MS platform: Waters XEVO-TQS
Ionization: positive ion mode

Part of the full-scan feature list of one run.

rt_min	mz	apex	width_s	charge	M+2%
5.11	130.646	3.3e6	43	-	-
5.15	197.404	3.8e6	14	-	-
5.15	197.468	3.7e6	35	-	-
5.15	193.755	3.7e6	45	-	-
5.15	130.710	3.6e6	82	-	-
5.15	173.978	3.4e6	59	-	-
5.18	323.110	3.3e6	37	-	-
5.18	130.774	3.2e6	27	-	-
5.18	198.684	3.0e6	37	-	-
5.22	164.313	3.3e6	57	-	-
5.22	87.891	2.8e6	16	-	-
5.25	173.658	3.7e6	29	-	-
5.25	160.409	3.5e6	31	-	-
5.25	88.147	2.9e6	10	-	-
5.28	97.300	3.8e6	37	-	-
5.28	87.827	3.2e6	24	-	-
5.28	94.484	3.0e6	20	-	-
5.28	130.582	2.9e6	22	-	-
5.28	202.716	2.8e6	22	-	-
5.32	149.592	2.9e6	16	-	-
5.32	87.699	2.8e6	24	-	-
5.35	124.374	3.5e6	39	-	-
5.35	162.265	3.5e6	16	-	-
5.35	278.690	3.3e6	20	-	-
5.35	158.233	3.0e6	20	-	-
5.35	99.988	2.9e6	16	-	-
5.42	112.021	3.5e6	55	-	-
5.42	198.876	3.0e6	20	-	-
5.42	99.924	3.0e6	24	-	-
5.42	99.796	2.9e6	24	-	-
5.45	122.326	4.0e6	41	-	-
5.49	102.228	4.2e6	37	-	-
5.49	149.656	3.3e6	35	-	-
5.52	194.652	4.1e6	18	-	-
5.52	112.085	3.0e6	27	-	-
5.56	199.004	3.5e6	41	-	-
5.59	130.966	3.5e6	71	-	-
5.59	195.100	3.5e6	14	-	-
5.59	194.844	3.3e6	39	-	-
5.59	263.457	3.0e6	49	-	-
5.59	275.170	3.0e6	33	-	-
5.59	99.860	2.9e6	29	-	-
5.62	194.012	3.2e6	14	-	-
5.62	232.351	3.0e6	73	-	-
5.62	159.257	2.9e6	16	-	-
5.66	158.169	3.7e6	45	-	-
5.66	149.976	3.6e6	53	-	-
5.66	322.534	3.5e6	10	-	-
5.66	193.307	3.2e6	80	-	-
5.66	198.172	3.1e6	43	-	-
5.66	202.908	3.0e6	41	-	-
5.69	130.774	3.8e6	53	-	-
5.69	111.829	3.5e6	49	-	-
5.73	95.252	3.7e6	51	-	-
5.73	133.847	3.1e6	22	-	-
5.76	263.841	6.2e6	14	-	-
5.76	264.033	6.1e6	6	-	-
5.76	263.905	5.5e6	96	-	-
5.76	263.713	5.2e6	41	-	-
5.76	263.969	4.8e6	20	-	-
5.76	263.521	4.4e6	45	-	-
5.76	263.649	4.3e6	114	-	-
5.76	98.580	3.2e6	73	-	-
5.76	216.861	3.1e6	18	-	-
5.79	263.585	4.4e6	57	-	-
5.79	158.425	4.1e6	139	-	-
5.79	198.812	3.7e6	10	-	-
5.79	194.204	3.1e6	24	-	-
5.83	202.972	3.0e6	12	-	-
5.86	130.902	4.0e6	67	-	-
5.86	149.912	3.8e6	49	-	-
5.86	194.972	3.3e6	33	-	-
5.90	193.691	3.8e6	27	-	-
5.90	191.259	3.7e6	37	-	-
5.90	202.844	3.6e6	22	-	-
5.90	178.778	3.3e6	27	-	-
5.90	310.949	3.0e6	14	-	-
5.96	323.174	4.9e6	41	-	-
5.96	190.491	4.2e6	18	-	-
5.96	131.030	4.0e6	77	-	-
5.96	292.899	3.6e6	29	-	-
5.96	265.057	3.1e6	39	-	-
6.00	98.772	4.4e6	118	-	-
6.00	116.501	4.0e6	96	-	-
6.00	216.669	3.4e6	16	-	-
6.00	179.034	3.3e6	45	-	-
6.00	195.036	3.2e6	29	-	-
6.00	293.027	3.2e6	22	-	-
6.00	58.449	3.1e6	8	-	-
6.00	111.829	2.8e6	22	-	-
6.07	232.351	5.1e6	120	-	-
6.07	111.957	3.1e6	14	-	-
6.07	157.401	2.8e6	27	-	-
6.10	282.403	4.1e6	106	-	-
6.10	178.842	3.8e6	41	-	-
6.10	174.170	3.0e6	18	-	-
6.10	99.924	3.0e6	22	-	-
6.10	199.068	3.0e6	43	-	-
6.13	198.108	5.3e6	110	-	-
6.13	131.094	3.5e6	24	-	-
6.13	322.406	3.3e6	16	-	-
6.17	198.876	3.6e6	37	-	-
6.17	193.628	3.5e6	12	-	-
6.17	197.468	3.0e6	39	-	-
6.24	177.306	4.2e6	208	-	-
6.24	158.361	3.9e6	12	-	-
6.24	97.300	3.6e6	88	-	-
6.27	323.110	4.9e6	106	-	-
6.27	196.252	4.2e6	96	-	-
6.27	99.092	4.2e6	88	-	-
6.27	94.484	3.8e6	84	-	-
6.27	111.765	3.3e6	98	-	-
6.30	216.605	3.5e6	18	-	-
6.30	140.311	3.4e6	86	-	-
6.34	130.518	4.4e6	84	-	-
6.34	264.225	4.3e6	39	-	-
6.34	264.033	4.0e6	86	-	-
6.34	101.524	2.9e6	24	-	-
6.37	193.820	3.8e6	61	-	-
6.41	264.097	4.9e6	82	-	-
6.41	202.972	3.5e6	35	-	-
6.41	99.988	3.0e6	31	-	-
6.41	264.737	3.0e6	18	-	-
6.44	179.162	2.9e6	20	-	-
6.47	99.156	3.7e6	16	-	-
6.51	191.259	4.9e6	69	-	-
6.51	149.976	3.5e6	37	-	-
6.54	194.780	3.8e6	16	-	-
6.54	292.963	3.2e6	18	-	-
6.58	263.905	5.3e6	55	-	-
6.58	60.433	3.8e6	41	-	-
6.61	323.174	4.5e6	24	-	-
6.61	98.644	4.0e6	204	-	-
6.61	216.989	3.6e6	27	-	-
6.64	199.004	3.8e6	63	-	-
6.64	194.140	3.1e6	18	-	-
6.68	160.409	4.2e6	96	-	-
6.68	130.646	3.3e6	45	-	-
6.68	150.040	3.2e6	24	-	-
6.68	311.077	3.1e6	27	-	-
6.71	194.844	3.2e6	14	-	-
6.71	193.884	3.0e6	37	-	-
6.71	202.780	2.9e6	10	-	-
6.75	190.491	3.7e6	84	-	-
6.75	198.940	3.5e6	88	-	-
6.75	193.499	3.4e6	24	-	-
6.75	130.902	3.0e6	22	-	-
6.81	278.754	3.6e6	20	-	-
6.81	176.410	3.2e6	14	-	-
6.85	158.169	4.4e6	51	-	-
6.85	101.524	3.5e6	20	-	-
6.85	111.957	3.5e6	10	-	-
6.85	218.461	3.2e6	45	-	-
6.85	202.908	3.1e6	20	-	-
6.85	198.812	3.1e6	16	-	-
6.85	130.454	3.0e6	10	-	-
6.85	210.013	2.8e6	20	-	-
6.88	98.580	4.0e6	73	-	-
6.88	226.974	3.2e6	16	-	-
6.88	111.637	2.9e6	12	-	-
6.92	193.691	4.0e6	43	-	-
6.92	193.948	3.8e6	51	-	-
6.95	197.340	4.3e6	63	-	-
6.95	283.299	2.9e6	10	-	-
6.95	194.140	2.9e6	12	-	-
6.98	263.841	4.5e6	29	-	-
6.98	264.161	4.2e6	27	-	-
6.98	301.348	3.2e6	8	-	-
6.98	202.780	3.0e6	18	-	-
7.02	179.034	3.4e6	31	-	-
7.02	227.102	2.8e6	10	-	-
7.05	193.820	3.8e6	37	-	-
7.09	292.771	3.8e6	16	-	-
7.09	101.588	3.4e6	33	-	-
7.09	178.970	3.3e6	27	-	-
7.09	133.655	3.3e6	10	-	-
7.12	99.156	4.4e6	53	-	-
7.12	99.092	3.4e6	27	-	-
7.12	150.040	2.9e6	14	-	-
7.12	174.042	2.8e6	27	-	-
7.15	275.106	5.1e6	165	-	-
7.15	173.978	3.0e6	27	-	-
7.15	130.774	2.9e6	57	-	-
7.19	157.465	3.7e6	8	-	-
7.19	219.358	3.3e6	20	-	-
7.22	130.710	4.8e6	112	-	-
7.22	112.917	2.9e6	22	-	-
7.26	131.094	4.5e6	18	-	-
7.26	282.403	4.3e6	204	-	-
7.26	130.582	4.0e6	14	-	-
7.29	263.969	4.7e6	82	-	-
7.29	131.030	4.6e6	45	-	-
7.29	264.097	3.8e6	10	-	-
7.29	263.457	3.6e6	10	-	-
7.29	116.437	3.4e6	96	-	-
7.29	264.161	3.2e6	14	-	-
7.29	87.763	3.1e6	43	-	-
7.29	160.409	2.9e6	10	-	-
7.32	149.720	3.8e6	12	-	-
7.32	263.585	3.7e6	10	-	-
